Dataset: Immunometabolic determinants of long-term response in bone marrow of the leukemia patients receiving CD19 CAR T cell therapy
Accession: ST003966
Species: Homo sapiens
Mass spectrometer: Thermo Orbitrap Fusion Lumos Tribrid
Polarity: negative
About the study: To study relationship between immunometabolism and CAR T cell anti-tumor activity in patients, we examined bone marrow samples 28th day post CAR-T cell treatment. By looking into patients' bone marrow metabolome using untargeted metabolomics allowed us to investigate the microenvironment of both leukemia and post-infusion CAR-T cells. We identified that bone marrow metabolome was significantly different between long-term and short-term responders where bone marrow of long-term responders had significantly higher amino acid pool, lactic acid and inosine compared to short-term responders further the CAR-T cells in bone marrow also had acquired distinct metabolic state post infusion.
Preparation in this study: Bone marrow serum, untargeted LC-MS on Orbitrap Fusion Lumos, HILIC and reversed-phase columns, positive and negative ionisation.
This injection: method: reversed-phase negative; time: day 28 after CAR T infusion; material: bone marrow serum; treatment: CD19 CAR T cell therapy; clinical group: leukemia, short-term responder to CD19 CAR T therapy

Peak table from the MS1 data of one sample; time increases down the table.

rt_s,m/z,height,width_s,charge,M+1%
780,367.7822,2.1e5,9,-,-
780,830.6342,2.1e5,5,-,-
780,348.8474,2.0e5,6,-,-
780,570.7077,2.0e5,5,-,-
780,134.9372,2.0e5,8,-,-
780,977.5645,1.9e5,4,-,-
780,301.8608,1.9e5,6,-,-
780,937.0743,1.9e5,4,-,-
780,864.6084,1.9e5,3,-,-
781,130.9397,3.2e5,9,-,-
781,521.2339,2.1e5,4,2,98
781,193.9315,2.1e5,8,-,-
781,597.6883,1.8e5,4,-,-
781,998.4675,1.8e5,4,1,95
781,146.9372,5.2e5,8,-,-
781,863.1090,4.1e5,4,-,-
781,496.7589,2.9e5,8,-,-
781,761.6469,2.7e5,5,-,-
781,782.6308,2.6e5,5,-,-
781,700.1827,2.5e5,4,-,-
781,762.6453,2.4e5,5,-,-
781,462.7908,2.1e5,7,-,-
782,633.7026,7.2e5,7,-,-
782,480.7576,4.9e5,8,-,-
782,254.8756,3.7e5,7,-,-
782,416.7861,2.5e5,6,-,-
782,829.6344,2.5e5,7,-,-
782,794.6365,2.2e5,5,-,-
782,781.6329,2.2e5,5,-,-
782,485.7712,1.3e6,9,-,-
782,314.8605,1.1e6,8,-,-
782,119.9263,7.1e5,9,-,-
782,105.9470,4.0e5,8,-,-
782,569.7083,3.9e5,6,-,-
782,454.8406,3.2e5,7,-,-
782,315.8582,3.1e5,8,-,-
782,309.9050,2.9e5,5,-,-
782,759.6508,2.9e5,5,-,-
782,458.8337,2.7e5,4,-,-
782,753.6956,2.7e5,3,1,73
